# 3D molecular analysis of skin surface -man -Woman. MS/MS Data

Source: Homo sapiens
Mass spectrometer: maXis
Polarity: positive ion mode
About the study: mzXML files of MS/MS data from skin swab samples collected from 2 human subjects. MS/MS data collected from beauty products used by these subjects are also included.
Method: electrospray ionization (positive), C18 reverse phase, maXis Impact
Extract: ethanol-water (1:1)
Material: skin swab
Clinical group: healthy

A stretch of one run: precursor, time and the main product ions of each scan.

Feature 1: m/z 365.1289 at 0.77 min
strong (>30%): 129.9632 165.7956 178.8837 189.0766 223.1005 243.0969 300.8056 323.3647 335.7720 336.9839 347.0990 361.9951

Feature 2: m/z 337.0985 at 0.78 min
strong (>30%): 166.1597 195.9861 215.8969 225.0639 227.0449
medium (5-30%): 333.7909

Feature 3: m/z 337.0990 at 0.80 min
strong (>30%): 112.9666 134.9610 157.0790 173.0591 191.1592 192.1015 218.0924 225.1172 225.1441 226.1516 239.2236 266.9439 274.0108 276.2128 277.2159 282.0719 289.9821 312.9342 314.2841 316.1429 321.0204 333.3612 335.1989 335.2499
medium (5-30%): 116.0677

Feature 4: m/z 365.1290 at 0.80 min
strong (>30%): 176.8024 183.9094 252.1348 305.0937 305.2466 347.9070 363.0630 363.2489
medium (5-30%): 214.9383

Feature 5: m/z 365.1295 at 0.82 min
strong (>30%): 149.8333 217.0884 229.0945 245.0367 253.2137 261.0391 301.1469 339.1718 341.8786 363.1769 363.2528

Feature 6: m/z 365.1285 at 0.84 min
strong (>30%): 120.9884 136.9172 163.0771 185.9203 192.8691 265.9627 281.0833 285.2800 287.1353 297.0609 304.0238 319.0087 325.7089 339.2229 342.0404 342.1840 360.7874 363.1844 363.2696
medium (5-30%): 323.8115 329.3000

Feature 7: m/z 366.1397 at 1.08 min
strong (>30%): 140.0417 159.1866 165.1476 197.1159 208.9436 224.2820 231.0902 233.0732 239.1284 248.0087 257.0797 279.1482 284.8803 289.0950 311.3626 319.0658 321.0527 324.8764 331.9385 342.0628 359.2431 366.1387
medium (5-30%): 255.8207 324.1521 360.9427

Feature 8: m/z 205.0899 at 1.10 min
strong (>30%): 118.0617 146.0642 188.0728 189.0792
medium (5-30%): 107.0821 131.0476 132.0830 143.0728 146.1700 159.0985 170.0406 170.0666 184.0527 188.1935 188.8549 189.0601 192.0907

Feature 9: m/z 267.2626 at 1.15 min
strong (>30%): 136.0545 163.1152 164.1106 183.0978 198.9868 203.8537 228.0772 228.9859 233.2249 237.9507 251.1843 251.2316 265.1401 265.2166
medium (5-30%): 142.8656

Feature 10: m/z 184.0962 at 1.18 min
strong (>30%): 123.8512 141.9557 151.9947 159.9672
medium (5-30%): 140.9641 142.9547 146.0616 159.9256 165.0529 177.9847

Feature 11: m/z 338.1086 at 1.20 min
strong (>30%): 183.0197 200.7680 214.2210 291.1083 319.6702 320.9561 321.2165 338.1084
medium (5-30%): 141.1649 185.0312 197.0179 199.0654 201.0416 227.0474 289.9922 294.2204 295.0438 297.1638 306.9773 333.7610

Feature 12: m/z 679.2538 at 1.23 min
strong (>30%): 93.9604 337.0976 365.1384 421.2002 453.1892 552.6984 661.3233
medium (5-30%): 290.1989 302.9904 335.1841 338.1165 366.1376 391.2081 397.0759 424.8271 439.1230 555.5517 596.8036 601.0462 614.7125
weak (<5%): 592.8620

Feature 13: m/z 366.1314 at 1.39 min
strong (>30%): 123.0395 168.0734 290.1919 322.2586 324.1766 366.1356
medium (5-30%): 172.9516 220.9378 251.1210 252.7417 255.9157 282.1184 323.6966 364.1025

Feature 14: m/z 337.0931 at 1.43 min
strong (>30%): 179.0591 184.8120 206.0878 223.1209 233.0122 262.9946 277.1696 290.9455 297.8505
medium (5-30%): 228.9288 332.0870

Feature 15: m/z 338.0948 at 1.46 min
strong (>30%): 110.0432 165.0809 171.0358 177.9102 225.0991 226.9693 227.0803 245.0739 268.7614 294.2374 303.2988 314.1322 315.1313 326.1111 333.2012 335.1732
medium (5-30%): 170.7912

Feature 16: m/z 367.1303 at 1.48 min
strong (>30%): 365.1365 367.1335
medium (5-30%): 169.1928 204.2148 243.1026 273.1286 281.1200 297.0129 299.1916 321.1559 342.1729 352.7947 365.1974 365.3116

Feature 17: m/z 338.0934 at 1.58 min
strong (>30%): 131.1225 165.0911 169.1124 209.9398 221.9923 253.8916 266.2027 298.8919 312.1879 318.8094 319.1187

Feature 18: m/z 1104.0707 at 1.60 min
strong (>30%): 183.1003
medium (5-30%): 178.0722 182.1133 187.0590 191.8559 223.2188 239.0972 435.0492 745.1107 746.0237 767.4584 804.0494 854.7719 931.7704 943.9669 1082.9575
weak (<5%): 146.0879 951.1044

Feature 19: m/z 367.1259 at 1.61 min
strong (>30%): 365.1351
medium (5-30%): 85.0143 207.0602 244.0964 255.7407 279.1344 285.1520 298.9986 302.1282 317.7335 327.1578 341.2639 362.2857 365.3455
weak (<5%): 325.2203 365.2238

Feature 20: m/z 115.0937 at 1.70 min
strong (>30%): 114.0914
medium (5-30%): 114.3565 115.0941

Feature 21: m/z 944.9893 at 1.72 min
strong (>30%): 347.1430 510.2375 601.9062 604.0224 636.3315 691.3492 713.8704 738.9909 756.8550 916.1754 944.9885
medium (5-30%): 838.7999 880.8109

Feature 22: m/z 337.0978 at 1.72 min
strong (>30%): 188.0051 218.0574 225.1121 245.0743 253.1188 279.1183 282.7713 294.2447 321.2133 335.2247
medium (5-30%): 315.1566

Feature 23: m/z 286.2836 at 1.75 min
strong (>30%): 121.1046 129.0863 170.0820 173.1535 199.2117 217.8252 261.2354 266.2162 266.2519 268.1519 271.0113 284.1619 284.3062
medium (5-30%): 254.1902 269.1338

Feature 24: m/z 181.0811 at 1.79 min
strong (>30%): 89.9357 97.9679 98.9664 112.9582 113.9631 139.9639 140.0487 141.9573 159.9681 179.0793
medium (5-30%): 105.0323 130.9632

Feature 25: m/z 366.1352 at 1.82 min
strong (>30%): 120.0903 182.0919 298.9437 335.7894 366.1371
medium (5-30%): 124.9878 238.9989 328.7765 341.2420 342.3607 344.3485 346.8831 363.2412

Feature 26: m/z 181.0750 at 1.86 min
strong (>30%): 92.9447 97.9715 100.9284 105.0324 112.9520 124.0534 128.9372 139.9664 141.9575 159.9685
medium (5-30%): 98.1090

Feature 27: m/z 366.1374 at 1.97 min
strong (>30%): 93.0636 143.8761 223.1328 283.1360 300.1047 301.1089 301.1917 308.3249 323.2173 327.0106 364.1941 366.1395
medium (5-30%): 183.0925 302.0040

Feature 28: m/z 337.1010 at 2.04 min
strong (>30%): 337.1059
medium (5-30%): 125.0970 159.9710 186.9613 196.9511 223.7904 224.1062 240.1420 251.1814 254.9587 255.0223 261.7986 272.0739 273.1189 286.9703 289.0239 301.0607 303.6910 307.9862 309.2169 312.1849 319.2614 335.0789 335.2247
weak (<5%): 207.0118 322.0414

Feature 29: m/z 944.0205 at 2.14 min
strong (>30%): 225.1143 289.0577 293.8350 316.8193 331.8079 382.9424 523.8139 550.1332 555.6556 603.0247 634.9213 674.3834 679.2611 679.4634 688.1395 705.8629 721.0726 738.9474 747.3954 768.9269 771.6060 800.6060 810.1120 855.7043 882.7373 896.4203 927.2389 930.5267

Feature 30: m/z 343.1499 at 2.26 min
strong (>30%): 105.0379 149.0620 163.0751 341.2684
medium (5-30%): 101.9627 106.0383 164.0776 164.8868 179.0511 181.0970 186.0072 192.8692 217.0650 231.0598 243.8014 246.8002 297.9399 298.2835 299.1160 299.1539 301.1124 303.9442 311.1518 321.8662 322.9920

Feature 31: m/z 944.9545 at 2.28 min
strong (>30%): 354.8317 514.4271 598.1813 624.7267 625.5031 630.5858 640.5306 733.8759 774.6111 784.6922 823.0854 940.6875 944.9611
medium (5-30%): 118.0121 686.1049

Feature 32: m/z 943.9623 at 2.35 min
strong (>30%): 175.1259 299.0988 440.8309 466.9701 477.8671 584.8452 588.8809 599.0089 603.0980 612.6423 691.3436 753.9554 756.1539 761.9775 773.1104 850.4200 862.3134 867.5405 879.1926 906.7530
medium (5-30%): 909.7341 925.2761

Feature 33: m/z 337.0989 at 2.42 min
strong (>30%): 131.0861 134.9609 143.1059 179.0643 199.8412 225.1111 231.7833 250.9131 253.0932 256.7413 271.2994 277.1728 279.2044 280.2064 294.0975 312.1846 316.1427 321.0060 321.3235 321.8731 329.9901 335.1915 335.2170

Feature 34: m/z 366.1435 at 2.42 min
strong (>30%): 163.9985 172.9700 199.7793 266.9080 301.1459 305.2500 319.2824 323.8365 323.8687 359.2955
medium (5-30%): 167.9936 294.3672 364.0496 364.2053

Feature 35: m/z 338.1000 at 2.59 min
strong (>30%): 240.0956 244.8435 272.0212 272.0573 272.9017 279.1147 291.1526 312.0757 318.0567 325.1488
medium (5-30%): 336.2054

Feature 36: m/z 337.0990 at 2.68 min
strong (>30%): 123.0485 158.8904 171.2157 172.9022 179.0752 185.0666 223.0764 223.0972 223.7994 225.1413 249.0819 253.1695 265.2104 278.0353 281.1436 285.1764 319.0979 323.1710

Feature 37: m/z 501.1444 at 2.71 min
strong (>30%): 209.0151 212.0851 222.1020 223.0909 234.1222 251.1211 262.7458 273.0099 299.1672 316.0682 337.0852 355.1048 366.1448 373.1936 384.3882 408.1216 423.1385 426.6956 447.2303 448.1358
medium (5-30%): 262.7813 337.9408 402.0648 426.0667 426.3667

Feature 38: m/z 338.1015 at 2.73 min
strong (>30%): 96.0380 129.0997 143.0082 153.0933 167.8594 209.0583 230.0773 249.8044 255.0409 259.0648 265.8067 269.0680 269.1366 285.9020 286.7203 291.2474 299.3118 304.1589 331.8110 332.0866 334.1499 335.3517 336.0518
medium (5-30%): 286.0905 301.2466

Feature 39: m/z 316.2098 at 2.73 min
strong (>30%): 102.0912 104.9893 105.0368 118.0876 121.0671 122.0304 132.0563 149.0579 150.0622 158.9202 182.0542 216.8770 239.0941 245.0613 257.1303 263.0879 273.1053 279.1177 281.0964 294.0495 314.0968 316.2140
medium (5-30%): 263.1299

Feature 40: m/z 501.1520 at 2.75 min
strong (>30%): 214.8042 265.0645 294.0875 344.1494 501.1568
medium (5-30%): 105.0323 111.0561 137.0594 179.0751 246.0598 265.1487 272.9413 276.9908 281.1369 283.1514 294.2070 305.8626 317.0906 362.9722 378.0777 411.7612 453.1305 468.1364 471.1039 475.9026 485.0249 488.4411

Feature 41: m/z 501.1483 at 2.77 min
strong (>30%): 106.0567 124.9857 138.0654 153.0172 173.0513 181.0702 185.0773 186.0724 193.1291 202.1268 205.0206 205.1175 255.1175 261.1066 291.1017 298.1288 303.1223 315.9235 337.1185 348.1151 382.0509 387.1211 395.1550 411.0425 433.0841 462.1354 498.6505 498.7083

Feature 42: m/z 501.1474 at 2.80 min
strong (>30%): 93.0693 149.0570 199.0541 203.1239 221.0829 223.0999 224.9857 273.1054 279.1179 284.1145 293.1289 299.1535 315.1207 336.1030 337.0978 357.9987 359.1068 372.0910 389.1520 401.1356 420.4653 429.1826 433.0424 453.1427 454.0583 461.4635 474.0499 495.2647

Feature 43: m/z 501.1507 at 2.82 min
strong (>30%): 501.1562
medium (5-30%): 107.0469 160.0664 177.0326 185.0744 195.0866 207.1052 212.1170 213.0573 245.0801 245.1144 275.0725 281.1334 285.9525 297.1396 350.6892 387.6574 389.1323 392.6542 403.0432 419.1032 431.6890 448.2370 452.2237 464.3196 481.2794 482.9882 498.1568

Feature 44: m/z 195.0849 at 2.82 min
strong (>30%): 195.0888
medium (5-30%): 118.9457 135.0534 138.0628 154.9682 155.9907 179.0702 193.1206

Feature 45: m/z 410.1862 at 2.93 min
strong (>30%): 106.0259 162.8993 170.8694 183.0709 209.0852 211.1018 213.1097 221.1156 224.1418 233.1308 251.1267 251.2223 271.0701 279.1680 282.1756 289.3351 297.1193 320.0725 322.0947 384.9078 387.0741 394.0361 407.7362 408.1382 410.1922
medium (5-30%): 260.1458 268.0833 391.3305

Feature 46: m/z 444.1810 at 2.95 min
strong (>30%): 265.1428 323.0347
medium (5-30%): 95.0576 133.8395 144.1053 153.0885 159.0834 171.1165 173.0931 175.0810 177.0538 191.0683 211.1182 235.1376 241.1112 241.1452 247.1336 257.1432 265.0416 266.1541 267.1617 292.7508 310.1412 314.0794 348.1185 383.0706 433.2413 441.8926

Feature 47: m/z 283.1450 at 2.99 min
strong (>30%): 281.1330 283.1481
medium (5-30%): 84.9116 114.0651 121.1066 125.0635 129.0840 143.0940 147.0784 153.0540 177.0697 179.0563 180.0591 181.0508 188.1250 226.0468 230.9387 232.1471 235.0399 240.1387 243.2298 250.0469 251.0815 253.0805 263.1333 269.0388 275.0891 278.2839

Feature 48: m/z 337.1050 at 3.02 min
strong (>30%): 337.1051
medium (5-30%): 171.1063 173.0304 174.9943 187.2226 187.9941 197.0880 206.9918 234.8510 247.0974 253.0744 261.1163 262.0692 268.1584 275.7996 277.1068 285.0752 303.1501 305.0973 310.0785 326.8704 335.1899
weak (<5%): 195.1008

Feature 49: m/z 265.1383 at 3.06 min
strong (>30%): 207.0991 249.1100 265.1412
medium (5-30%): 95.0905 105.0689 137.0546 139.0352 151.1149 169.0011 174.0921 193.0830 205.0061 205.0843 208.0696 208.0897 209.0814 213.1125 216.0806 217.0842 220.0867 224.8454 227.0833 236.0820 247.1298 250.1145 251.0864 252.0872 252.1314

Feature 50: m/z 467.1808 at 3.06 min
strong (>30%): 119.0586 121.0847 149.0934 167.0841 170.9212 181.0432 209.0900 227.0473 227.1313 255.1205 261.1320 265.0642 267.1561 283.1556 284.1917 289.1013 301.1051 317.0634 327.1075 357.1143 361.1010 384.9621 385.1301 390.9601 395.8592 421.1307 448.6711 464.7830

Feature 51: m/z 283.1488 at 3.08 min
strong (>30%): 265.1439 281.1366 283.1505
medium (5-30%): 82.9404 95.0536 110.1015 121.0288 125.1034 134.1596 169.9622 170.9861 171.0278 173.1452 175.9721 179.1227 181.0591 181.0852 181.1636 221.1093 227.0500 240.0458 243.2294 247.1299 248.2495 251.0673 256.0748 267.1451 279.0511
